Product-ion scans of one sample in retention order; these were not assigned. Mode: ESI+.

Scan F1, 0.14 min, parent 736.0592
115.0359 ... 11 | 131.0012 ... 6 | 149.0111 ... 3 |
377.0154 ... 4 | 622.0281 ... 18 | 644.0119 ... 100 |
645.0143 ... 19 | 646.0132 ... 3

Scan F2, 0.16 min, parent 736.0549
115.0357 ... 5 | 131.0007 ... 13 | 149.0120 ... 6 |
310.9896 ... 5 | 377.0155 ... 8 | 602.0185 ... 5 |
622.0306 ... 24 | 623.0363 ... 5 | 644.0078 ... 100 |
645.0125 ... 13

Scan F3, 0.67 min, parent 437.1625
120.0806 ... 2 | 140.0684 ... 1 | 158.9968 ... 2 |
162.0249 ... 1 | 167.0862 ... 1 | 197.0125 ... 1 |
199.0576 ... 1 | 213.0752 ... 2 | 227.0483 ... 1 |
229.0307 ... 11 | 231.0813 ... 4 | 245.1016 ... 3 |
275.1110 ... 6 | 437.1623 ... 100

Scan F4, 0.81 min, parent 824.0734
186.0920 ... 11 | 203.0518 ... 100 | 203.1177 ... 7 |
204.0537 ... 10 | 205.0597 ... 3 | 210.0478 ... 3 |
311.0837 ... 2 | 437.1585 ... 13 | 622.0267 ... 3 |
644.0067 ... 43 | 645.0095 ... 5

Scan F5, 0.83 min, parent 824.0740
174.0911 ... 3 | 186.0927 ... 13 | 187.0929 ... 3 |
203.0522 ... 100 | 203.1167 ... 16 | 204.0587 ... 5 |
204.1164 ... 2 | 205.0544 ... 3 | 210.0495 ... 4 |
372.1086 ... 3 | 437.1665 ... 2 | 644.0123 ... 57 |
645.0127 ... 8

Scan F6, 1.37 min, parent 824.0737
203.0515 ... 100 | 204.0594 ... 6 | 205.0591 ... 4 |
644.0121 ... 32 | 645.0110 ... 11

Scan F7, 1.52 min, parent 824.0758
135.0029 ... 2 | 146.0589 ... 3 | 188.0693 ... 35 |
203.0514 ... 41 | 203.1370 ... 2 | 204.0552 ... 3 |
205.0967 ... 11 | 206.1012 ... 2 | 249.0617 ... 3 |
540.0093 ... 2 | 622.0298 ... 100 | 623.0369 ... 13 |
644.0131 ... 15 | 645.0207 ... 3

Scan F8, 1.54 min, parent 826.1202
159.0923 ... 3 | 188.0698 ... 31 | 189.0719 ... 3 |
190.0743 ... 2 | 203.0515 ... 26 | 203.1359 ... 2 |
204.0552 ... 3 | 205.0960 ... 14 | 206.0978 ... 2 |
540.0095 ... 2 | 622.0298 ... 100 | 623.0323 ... 13 |
624.0314 ... 2 | 644.0109 ... 13

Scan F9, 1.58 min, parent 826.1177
146.0584 ... 2 | 188.0704 ... 40 | 189.0725 ... 4 |
203.0522 ... 28 | 204.0601 ... 1 | 205.0974 ... 14 |
249.0573 ... 1 | 540.0026 ... 1 | 622.0300 ... 100 |
623.0288 ... 12 | 624.0310 ... 2 | 644.0083 ... 10 |
645.0237 ... 1

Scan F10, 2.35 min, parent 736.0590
115.0357 ... 10 | 131.0012 ... 12 | 135.0009 ... 5 |
377.0160 ... 6 | 622.0300 ... 21 | 644.0108 ... 100 |
645.0085 ... 8 | 646.0145 ... 5

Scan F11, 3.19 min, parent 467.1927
130.0631 ... 2 | 172.0759 ... 1 | 228.0350 ... 1 |
303.0493 ... 100 | 304.0511 ... 13 | 305.0587 ... 4 |
465.1858 ... 1

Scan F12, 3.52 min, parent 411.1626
129.1033 ... 5 | 136.0770 ... 7 | 164.1044 ... 9 |
175.1171 ... 5 | 213.1232 ... 7 | 216.0645 ... 6 |
251.0995 ... 8 | 323.1940 ... 7 | 409.1837 ... 74 |
411.1607 ... 100

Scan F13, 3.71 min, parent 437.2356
84.0801 ... 1 | 110.0736 ... 1 | 114.0877 ... 1 |
138.0655 ... 1 | 357.1813 ... 1 | 435.2198 ... 2 |
437.2356 ... 100

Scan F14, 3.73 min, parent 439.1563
110.0696 ... 4 | 120.0817 ... 4 | 152.0689 ... 5 |
158.9966 ... 4 | 164.1071 ... 19 | 166.0856 ... 7 |
196.1306 ... 6 | 230.1391 ... 17 | 244.0964 ... 4 |
262.1452 ... 4 | 357.1866 ... 14 | 405.2004 ... 6 |
437.2350 ... 100 | 439.1576 ... 85

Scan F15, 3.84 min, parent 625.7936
351.9589 ... 2 | 393.9714 ... 4 | 457.2016 ... 3 |
475.9953 ... 4 | 477.9894 ... 5 | 535.7632 ... 6 |
536.2603 ... 4 | 540.0051 ... 11 | 541.0085 ... 8 |
558.0164 ... 4 | 559.0226 ... 3 | 622.0295 ... 55 |
623.0306 ... 100 | 624.0335 ... 17

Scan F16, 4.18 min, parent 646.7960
145.0489 ... 49 | 163.0589 ... 37 | 331.0998 ... 75 |
457.2081 ... 46 | 525.7471 ... 55 | 526.7527 ... 46 |
534.7533 ... 69 | 535.2554 ... 81 | 535.7574 ... 100 |
536.2612 ... 50 | 592.3856 ... 67 | 615.7861 ... 35 |
616.7863 ... 50 | 644.0113 ... 93

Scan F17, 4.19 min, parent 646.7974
457.2058 ... 35 | 457.7076 ... 17 | 512.2426 ... 14 |
526.7548 ... 46 | 527.2558 ... 27 | 535.7601 ... 100 |
536.2627 ... 60 | 536.7627 ... 19 | 565.7706 ... 27 |
566.2713 ... 19 | 616.7867 ... 54 | 617.2888 ... 42 |
617.7879 ... 14 | 646.7973 ... 57

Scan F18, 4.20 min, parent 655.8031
273.2213 ... 32 | 349.0702 ... 12 | 383.2942 ... 19 |
412.3221 ... 36 | 413.3233 ... 20 | 430.3311 ... 52 |
431.3335 ... 23 | 472.3417 ... 12 | 592.3839 ... 100 |
593.3873 ... 74 | 594.3912 ... 16 | 627.7779 ... 13 |
652.4045 ... 84 | 653.4084 ... 55

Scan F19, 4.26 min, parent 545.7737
85.0639 ... 5 | 149.0956 ... 6 | 161.1308 ... 24 |
255.2083 ... 12 | 302.1473 ... 5 | 457.2051 ... 100 |
457.7058 ... 43 | 458.2085 ... 16 | 471.2189 ... 6 |
527.7601 ... 66 | 528.2620 ... 46 | 528.7672 ... 19 |
536.7727 ... 11 | 537.2585 ... 5

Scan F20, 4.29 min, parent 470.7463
121.1027 ... 4 | 140.1079 ... 11 | 145.0476 ... 4 |
162.1277 ... 23 | 163.1322 ... 5 | 391.1842 ... 8 |
432.3492 ... 5 | 452.7376 ... 18 | 453.2326 ... 5 |
461.2511 ... 5 | 461.7425 ... 66 | 462.2415 ... 27 |
462.7419 ... 5 | 470.7465 ... 100

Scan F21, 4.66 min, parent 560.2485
175.0395 ... 17 | 201.0063 ... 8 | 207.0643 ... 24 |
253.1956 ... 21 | 345.0495 ... 7 | 363.0584 ... 21 |
423.0818 ... 100 | 424.0843 ... 10 | 441.0902 ... 18 |
457.2026 ... 12 | 471.2217 ... 6 | 527.7611 ... 19 |
528.2669 ... 13 | 528.7636 ... 6

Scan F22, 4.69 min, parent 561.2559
161.1325 ... 7 | 201.0056 ... 6 | 255.2103 ... 34 |
256.2144 ... 7 | 261.0290 ... 11 | 285.2571 ... 6 |
345.0488 ... 8 | 363.0603 ... 16 | 381.0697 ... 7 |
399.3258 ... 7 | 423.0812 ... 100 | 424.0827 ... 18 |
441.0914 ... 28 | 561.2552 ... 13

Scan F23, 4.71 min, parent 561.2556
145.0486 ... 7 | 161.1311 ... 6 | 255.2106 ... 34 |
256.2109 ... 9 | 261.0276 ... 12 | 345.0476 ... 14 |
363.0620 ... 13 | 381.0710 ... 8 | 381.3145 ... 9 |
423.0811 ... 100 | 424.0838 ... 15 | 441.0918 ... 21 |
471.2281 ... 7 | 561.2531 ... 13

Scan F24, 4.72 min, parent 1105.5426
273.2169 ... 3 | 1103.5190 ... 11 | 1105.5388 ... 100

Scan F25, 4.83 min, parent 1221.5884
674.3995 ... 5 | 1219.5720 ... 5 | 1221.5885 ... 100

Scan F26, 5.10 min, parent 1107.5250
363.0907 ... 27 | 364.0925 ... 5 | 765.3978 ... 4 |
766.4305 ... 4 | 767.4298 ... 10 | 768.4233 ... 4 |
1105.5525 ... 7 | 1107.5189 ... 100

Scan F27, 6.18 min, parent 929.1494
308.1255 ... 100 | 309.0944 ... 3 | 309.1324 ... 13 |
644.0114 ... 16

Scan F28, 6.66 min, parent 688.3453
95.0858 ... 4 | 107.0866 ... 3 | 131.0844 ... 4 |
188.0910 ... 12 | 206.0171 ... 6 | 220.0363 ... 16 |
268.0577 ... 3 | 286.0700 ... 3 | 290.0392 ... 10 |
326.0603 ... 18 | 385.2728 ... 100 | 386.2772 ... 34 |
481.2288 ... 5 | 686.3258 ... 5

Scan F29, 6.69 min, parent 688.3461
188.0917 ... 7 | 206.0190 ... 4 | 220.0358 ... 23 |
228.0859 ... 5 | 268.0571 ... 6 | 286.0673 ... 5 |
290.0386 ... 11 | 326.0636 ... 17 | 385.2724 ... 100 |
386.2758 ... 25 | 387.2790 ... 9 | 481.2339 ... 6 |
604.3002 ... 5 | 686.3252 ... 5

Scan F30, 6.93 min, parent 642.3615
135.1166 ... 2 | 152.0702 ... 2 | 188.0907 ... 6 |
206.1006 ... 2 | 220.0359 ... 10 | 265.2529 ... 2 |
268.0576 ... 4 | 286.0683 ... 3 | 286.9901 ... 3 |
304.0788 ... 2 | 339.2892 ... 100 | 340.2925 ... 24 |
341.2960 ... 3 | 558.3186 ... 2

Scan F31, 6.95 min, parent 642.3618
95.0851 ... 2 | 121.1017 ... 2 | 135.1160 ... 2 |
188.0909 ... 7 | 220.0362 ... 11 | 247.2409 ... 2 |
265.2517 ... 2 | 268.0582 ... 4 | 286.0673 ... 3 |
286.9903 ... 6 | 304.0792 ... 3 | 339.2892 ... 100 |
340.2920 ... 23 | 341.2952 ... 3

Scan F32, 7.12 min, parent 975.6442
104.1069 ... 10 | 164.0059 ... 2 | 184.0730 ... 20 |
185.0743 ... 2 | 339.2882 ... 2 | 459.2493 ... 4 |
478.3310 ... 6 | 479.3266 ... 2 | 496.3397 ... 100 |
497.3434 ... 32 | 498.3463 ... 4 | 502.2883 ... 8 |
518.3239 ... 2 | 524.2720 ... 1

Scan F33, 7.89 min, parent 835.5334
146.9809 ... 6 | 184.0729 ... 73 | 239.2369 ... 11 |
263.2351 ... 15 | 313.2664 ... 6 | 478.3242 ... 8 |
575.5020 ... 100 | 576.5075 ... 49 | 577.5089 ... 12 |
597.4885 ... 11 | 772.5007 ... 5 | 780.5519 ... 19 |
781.5530 ... 7 | 832.4954 ... 6

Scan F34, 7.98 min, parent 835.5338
146.9817 ... 7 | 184.0718 ... 52 | 185.0733 ... 9 |
239.2394 ... 6 | 263.2342 ... 5 | 313.2702 ... 6 |
575.5020 ... 100 | 576.5039 ... 36 | 597.4873 ... 8 |
721.4838 ... 7 | 780.5474 ... 21 | 781.5598 ... 5 |
832.4792 ... 23 | 833.4769 ... 11

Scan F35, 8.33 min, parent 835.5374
146.9809 ... 11 | 184.0722 ... 100 | 185.0732 ... 5 |
239.2374 ... 5 | 263.2369 ... 7 | 313.2722 ... 5 |
575.5025 ... 74 | 576.5055 ... 31 | 577.5092 ... 7 |
597.4879 ... 10 | 721.4752 ... 13 | 780.5550 ... 25 |
781.5576 ... 5 | 832.5770 ... 6

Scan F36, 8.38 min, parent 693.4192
184.0700 ... 17 | 413.1758 ... 11 | 521.3053 ... 5 |
575.5013 ... 4 | 597.4821 ... 4 | 599.4902 ... 5 |
691.4255 ... 5 | 693.4183 ... 100

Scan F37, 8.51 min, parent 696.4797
124.9964 ... 3 | 184.0728 ... 100 | 185.0761 ... 10 |
186.0765 ... 3 | 245.2240 ... 3 | 367.1931 ... 17 |
367.2646 ... 3 | 368.2009 ... 4 | 496.4340 ... 2 |
517.3858 ... 4 | 575.4948 ... 3 | 601.5132 ... 2 |
664.4572 ... 14 | 665.4560 ... 10

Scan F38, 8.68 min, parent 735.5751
124.9996 ... 1 | 184.0726 ... 57 | 185.0753 ... 7 |
186.0755 ... 1 | 306.2798 ... 1 | 379.2810 ... 100 |
380.2841 ... 26 | 381.2865 ... 3 | 591.5353 ... 2 |
732.5524 ... 2 | 733.5549 ... 1

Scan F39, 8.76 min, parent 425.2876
159.0823 ... 6 | 369.2111 ... 4 | 425.2868 ... 100

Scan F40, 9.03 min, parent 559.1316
223.0617 ... 4 | 225.0425 ... 4 | 267.9944 ... 2 |
285.0070 ... 3 | 357.0692 ... 9 | 358.0696 ... 4 |
557.3713 ... 5 | 559.1295 ... 100

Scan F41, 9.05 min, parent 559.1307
137.0578 ... 5 | 207.0414 ... 5 | 225.0570 ... 5 |
283.0464 ... 5 | 287.0159 ... 4 | 357.0672 ... 6 |
556.5341 ... 6 | 557.3890 ... 10 | 559.1315 ... 100

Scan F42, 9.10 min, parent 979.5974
146.9805 ... 3 | 184.0717 ... 3 | 282.2790 ... 2 |
304.2640 ... 2 | 306.2802 ... 2 | 575.4913 ... 1 |
683.3531 ... 3 | 684.3596 ... 2 | 699.3561 ... 3 |
780.5564 ... 3 | 781.5497 ... 2 | 806.5712 ... 1 |
979.5966 ... 100

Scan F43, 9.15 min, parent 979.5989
146.9848 ... 4 | 184.0716 ... 5 | 282.2809 ... 4 |
306.2751 ... 6 | 576.5084 ... 4 | 683.3549 ... 3 |
700.3690 ... 4 | 780.5571 ... 18 | 781.5542 ... 7 |
806.5586 ... 4 | 977.5117 ... 6 | 977.5776 ... 25 |
979.5988 ... 100

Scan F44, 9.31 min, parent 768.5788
124.9995 ... 2 | 146.9812 ... 4 | 184.0726 ... 100 |
185.0757 ... 5 | 341.3042 ... 8 | 585.4884 ... 2 |
627.5317 ... 5 | 628.5393 ... 3 | 629.5504 ... 29 |
630.5521 ... 12 | 631.5557 ... 3 | 709.4776 ... 3 |
766.5350 ... 2 | 768.5864 ... 4

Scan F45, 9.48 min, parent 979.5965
146.9836 ... 1 | 184.0717 ... 4 | 306.2773 ... 2 |
324.9994 ... 1 | 338.2733 ... 2 | 573.4833 ... 2 |
575.5097 ... 1 | 683.3743 ... 3 | 684.3654 ... 1 |
699.3640 ... 2 | 700.3542 ... 1 | 810.5959 ... 1 |
856.5914 ... 1 | 979.5976 ... 100

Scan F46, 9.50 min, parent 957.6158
184.0722 ... 14 | 261.2213 ... 13 | 279.2324 ... 26 |
305.9790 ... 17 | 335.2567 ... 11 | 337.2729 ... 100 |
338.2752 ... 24 | 353.2681 ... 44 | 354.2681 ... 13 |
615.4965 ... 54 | 616.4988 ... 28 | 953.5839 ... 23 |
954.5797 ... 34 | 955.5951 ... 25

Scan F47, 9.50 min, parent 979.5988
184.0720 ... 4 | 282.2775 ... 2 | 304.2563 ... 2 |
305.9812 ... 3 | 306.2790 ... 1 | 307.2832 ... 2 |
683.3627 ... 4 | 684.3588 ... 2 | 699.3551 ... 3 |
810.6019 ... 2 | 856.5870 ... 2 | 979.5971 ... 100

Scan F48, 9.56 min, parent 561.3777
225.1068 ... 13 | 281.1356 ... 5 | 284.2937 ... 5 |
425.3963 ... 5 | 478.3295 ... 6 | 558.3898 ... 12 |
559.3724 ... 11 | 559.4471 ... 5 | 559.5178 ... 17 |
561.3779 ... 100

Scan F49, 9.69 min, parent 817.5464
86.0959 ... 2 | 124.9986 ... 2 | 146.9804 ... 1 |
184.0726 ... 100 | 185.0751 ... 14 | 186.0766 ... 9 |
187.0802 ... 2 | 521.3097 ... 2 | 537.3058 ... 2 |
639.4949 ... 3 | 763.4946 ... 2 | 813.6115 ... 2 |
814.6183 ... 2 | 817.5449 ... 23

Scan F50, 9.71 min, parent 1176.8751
146.9809 ... 12 | 184.0724 ... 100 | 185.0757 ... 5 |
599.5057 ... 6 | 723.4897 ... 9 | 724.5016 ... 5 |
760.5851 ... 22 | 761.5878 ... 8 | 773.5079 ... 6 |
782.5666 ... 38 | 783.5712 ... 17 | 810.6035 ... 11 |
832.5838 ... 16 | 833.5845 ... 8

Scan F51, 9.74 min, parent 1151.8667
146.9811 ... 10 | 184.0724 ... 100 | 185.0760 ... 6 |
577.5187 ... 3 | 599.5034 ... 10 | 600.5033 ... 4 |
723.4932 ... 15 | 724.4953 ... 11 | 760.5837 ... 39 |
761.5881 ... 19 | 762.5942 ... 5 | 782.5679 ... 63 |
783.5706 ... 29 | 784.5750 ... 8

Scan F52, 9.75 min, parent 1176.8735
146.9802 ... 11 | 184.0724 ... 100 | 185.0738 ... 6 |
599.5002 ... 7 | 649.5160 ... 6 | 723.4956 ... 11 |
760.5836 ... 30 | 761.5884 ... 14 | 773.5062 ... 7 |
782.5677 ... 45 | 783.5717 ... 23 | 810.5969 ... 12 |
832.5855 ... 18 | 833.5866 ... 12

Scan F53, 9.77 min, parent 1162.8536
86.0962 ... 5 | 146.9809 ... 17 | 184.0720 ... 21 |
577.5150 ... 7 | 578.5204 ... 2 | 599.5027 ... 19 |
600.5043 ... 5 | 723.4942 ... 25 | 724.4927 ... 13 |
760.5922 ... 4 | 782.5667 ... 100 | 783.5682 ... 44 |
784.5734 ... 11 | 785.5795 ... 3

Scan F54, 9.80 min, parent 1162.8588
86.0961 ... 5 | 146.9808 ... 15 | 184.0718 ... 20 |
577.5209 ... 6 | 578.5208 ... 3 | 599.5013 ... 19 |
600.5082 ... 8 | 723.4926 ... 26 | 724.4980 ... 9 |
760.5895 ... 3 | 761.5969 ... 3 | 782.5667 ... 100 |
783.5695 ... 50 | 784.5749 ... 12

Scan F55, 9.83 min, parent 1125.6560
184.0722 ... 23 | 599.5011 ... 5 | 723.4955 ... 12 |
760.5838 ... 5 | 761.5999 ... 6 | 782.5667 ... 19 |
783.5605 ... 13 | 784.5727 ... 6 | 1125.6531 ... 100

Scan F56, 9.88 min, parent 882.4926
102.0934 ... 4 | 104.1064 ... 4 | 146.9770 ... 2 |
184.0731 ... 15 | 185.0775 ... 2 | 283.0229 ... 3 |
303.9883 ... 6 | 305.9803 ... 100 | 306.9816 ... 21 |
626.2678 ... 3 | 627.5356 ... 3 | 782.5657 ... 4 |
880.5179 ... 4 | 882.4908 ... 37

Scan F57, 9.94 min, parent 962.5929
184.0730 ... 2 | 347.0911 ... 1 | 681.3451 ... 10 |
682.3563 ... 3 | 683.3591 ... 8 | 684.3693 ... 2 |
782.5668 ... 2 | 799.5368 ... 3 | 800.5380 ... 1 |
962.5895 ... 100

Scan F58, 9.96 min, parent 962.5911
104.1052 ... 8 | 146.9816 ... 13 | 184.0723 ... 19 |
305.9752 ... 8 | 550.4307 ... 8 | 617.5219 ... 8 |
681.3484 ... 12 | 683.3693 ... 8 | 782.5707 ... 20 |
783.5697 ... 11 | 962.5933 ... 100

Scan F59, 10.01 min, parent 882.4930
184.0732 ... 13 | 283.0186 ... 5 | 303.9864 ... 6 |
305.9789 ... 100 | 306.9800 ... 24 | 307.9861 ... 4 |
341.3035 ... 3 | 577.5222 ... 5 | 578.5338 ... 2 |
760.5913 ... 2 | 761.5918 ... 4 | 782.5592 ... 3 |
880.5020 ... 5 | 882.4920 ... 50

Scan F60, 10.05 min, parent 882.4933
104.1069 ... 3 | 184.0721 ... 8 | 283.0151 ... 3 |
289.9871 ... 2 | 303.9871 ... 4 | 305.9802 ... 100 |
306.9828 ... 20 | 307.9805 ... 6 | 478.3304 ... 2 |
577.5126 ... 2 | 627.5402 ... 3 | 782.5741 ... 1 |
880.5000 ... 2 | 882.4944 ... 40

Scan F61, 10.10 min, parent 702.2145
184.0728 ... 100 | 223.0632 ... 22 | 262.2528 ... 34 |
281.0517 ... 15 | 285.0064 ... 16 | 299.0606 ... 27 |
341.0213 ... 13 | 355.0707 ... 60 | 356.0728 ... 24 |
357.0679 ... 12 | 359.0284 ... 12 | 563.5372 ... 67 |
564.5413 ... 13 | 601.5238 ... 11

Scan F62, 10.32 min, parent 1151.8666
146.9807 ... 11 | 184.0725 ... 100 | 185.0766 ... 5 |
577.5197 ... 5 | 599.4988 ... 10 | 600.5016 ... 3 |
723.4935 ... 18 | 724.4953 ... 7 | 760.5864 ... 35 |
761.5871 ... 17 | 762.5894 ... 3 | 782.5675 ... 50 |
783.5708 ... 21 | 784.5709 ... 7

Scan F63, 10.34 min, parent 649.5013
264.2673 ... 1 | 313.2733 ... 2 | 315.1890 ... 2 |
335.2168 ... 1 | 337.2357 ... 10 | 338.2351 ... 3 |
347.1730 ... 1 | 380.3239 ... 1 | 393.2598 ... 3 |
394.2665 ... 1 | 441.2877 ... 1 | 647.4742 ... 15 |
647.5563 ... 1 | 649.5015 ... 100

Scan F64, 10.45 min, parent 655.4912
119.0845 ... 3 | 301.2133 ... 1 | 319.2251 ... 4 |
335.2517 ... 1 | 337.2752 ... 3 | 338.2725 ... 1 |
375.2538 ... 5 | 652.4579 ... 2 | 652.5052 ... 1 |
652.5558 ... 2 | 653.4831 ... 4 | 655.4922 ... 100

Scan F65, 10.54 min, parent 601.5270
231.2104 ... 2 | 504.3348 ... 2 | 557.5051 ... 4 |
558.5042 ... 3 | 584.5590 ... 2 | 599.3502 ... 2 |
599.4976 ... 4 | 601.5274 ... 100

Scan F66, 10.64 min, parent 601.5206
95.0849 ... 3 | 109.1007 ... 3 | 121.1020 ... 4 |
135.1171 ... 2 | 263.2393 ... 3 | 306.2799 ... 4 |
322.2719 ... 3 | 411.3614 ... 7 | 557.4944 ... 3 |
582.5558 ... 2 | 598.5532 ... 2 | 599.4684 ... 3 |
599.5074 ... 4 | 601.5264 ... 100

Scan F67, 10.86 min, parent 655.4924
264.2712 ... 2 | 266.2762 ... 2 | 297.2907 ... 2 |
319.2224 ... 8 | 337.2769 ... 3 | 375.2503 ... 20 |
376.2549 ... 3 | 652.4603 ... 2 | 653.3859 ... 4 |
653.4835 ... 5 | 655.4895 ... 100

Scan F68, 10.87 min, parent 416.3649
122.0727 ... 3 | 123.0787 ... 3 | 135.0809 ... 2 |
137.0591 ... 2 | 150.0666 ... 22 | 151.0745 ... 100 |
152.0795 ... 16 | 163.0734 ... 2 | 164.0822 ... 4 |
177.0898 ... 5 | 191.1059 ... 25 | 192.1092 ... 4 |
205.1194 ... 2 | 416.3654 ... 26

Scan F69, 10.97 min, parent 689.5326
149.1323 ... 4 | 179.1425 ... 5 | 277.2203 ... 6 |
335.2599 ... 4 | 339.2895 ... 6 | 351.2526 ... 25 |
352.2540 ... 7 | 407.2781 ... 13 | 408.2820 ... 6 |
589.4886 ... 10 | 590.4857 ... 6 | 595.4692 ... 8 |
686.4459 ... 10 | 689.5338 ... 100

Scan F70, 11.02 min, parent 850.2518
223.0618 ... 21 | 281.0515 ... 18 | 285.0099 ... 13 |
297.0825 ... 12 | 299.0619 ... 26 | 341.0169 ... 20 |
355.0698 ... 100 | 356.0700 ... 37 | 357.0678 ... 26 |
359.0295 ... 22 | 371.1003 ... 38 | 372.1023 ... 12 |
429.0897 ... 27 | 445.1192 ... 11

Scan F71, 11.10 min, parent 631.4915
95.0815 ... 2 | 117.9605 ... 2 | 217.1012 ... 2 |
319.2252 ... 5 | 375.2507 ... 4 | 629.4825 ... 5 |
629.5600 ... 22 | 631.4906 ... 100

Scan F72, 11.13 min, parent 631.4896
123.0410 ... 2 | 264.2672 ... 2 | 313.2776 ... 4 |
319.2282 ... 7 | 355.0632 ... 3 | 375.2540 ... 4 |
585.5298 ... 2 | 628.4949 ... 2 | 629.3701 ... 7 |
629.4143 ... 5 | 629.4691 ... 5 | 629.5558 ... 30 |
631.4925 ... 100

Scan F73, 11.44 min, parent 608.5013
123.0413 ... 6 | 225.0768 ... 5 | 235.1274 ... 5 |
283.2592 ... 8 | 324.2877 ... 8 | 351.2367 ... 9 |
605.4235 ... 19 | 605.5313 ... 7 | 606.3757 ... 6 |
608.5042 ... 100

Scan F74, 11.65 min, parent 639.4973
359.2555 ... 8 | 637.4822 ... 6 | 639.4966 ... 100

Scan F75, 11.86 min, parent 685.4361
685.4360 ... 100

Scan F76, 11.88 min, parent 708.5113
439.1983 ... 12 | 495.2655 ... 75 | 496.2699 ... 27 |
497.2729 ... 5 | 551.3289 ... 100 | 552.3341 ... 37 |
553.3415 ... 10 | 607.3906 ... 81 | 608.3941 ... 42 |
663.4551 ... 75 | 664.4583 ... 39 | 665.4505 ... 10 |
705.3558 ... 6 | 705.4733 ... 5

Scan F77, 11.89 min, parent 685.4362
685.4359 ... 100

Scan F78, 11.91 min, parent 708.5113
439.2030 ... 18 | 495.2638 ... 87 | 496.2696 ... 28 |
551.3284 ... 100 | 552.3313 ... 46 | 553.3238 ... 9 |
607.3906 ... 92 | 608.3953 ... 38 | 609.4007 ... 13 |
663.4507 ... 89 | 664.4604 ... 27 | 665.4616 ... 5

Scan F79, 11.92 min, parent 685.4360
685.4361 ... 100

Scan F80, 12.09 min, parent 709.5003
90.9753 ... 6 | 237.1101 ... 5 | 641.5145 ... 100 |
642.5127 ... 56 | 643.5148 ... 21 | 663.4503 ... 6 |
706.5190 ... 5 | 707.1613 ... 7 | 707.3864 ... 5 |
707.4797 ... 5

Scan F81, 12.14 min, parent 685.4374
221.1144 ... 2 | 615.4947 ... 44 | 616.4943 ... 14 |
617.5061 ... 5 | 683.3644 ... 3 | 683.4288 ... 3 |
685.4378 ... 100

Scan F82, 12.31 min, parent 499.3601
165.0906 ... 12 | 179.0658 ... 6 | 197.0733 ... 6 |
237.1032 ... 5 | 267.1224 ... 6 | 323.1542 ... 7 |
497.2752 ... 6 | 499.3595 ... 100

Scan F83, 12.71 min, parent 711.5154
90.9752 ... 8 | 411.3419 ... 6 | 643.5248 ... 100 |
644.5300 ... 53 | 645.5398 ... 12 | 646.5428 ... 7

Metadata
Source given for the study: food metagenome
Instrument: maXis
Preparation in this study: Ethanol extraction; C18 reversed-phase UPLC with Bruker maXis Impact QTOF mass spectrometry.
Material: food
Extract: ethanol
Method: C18 RP-UPLC, Bruker maXis Impact QTOF
Title: ONR - Human Diet - QTOF
Repository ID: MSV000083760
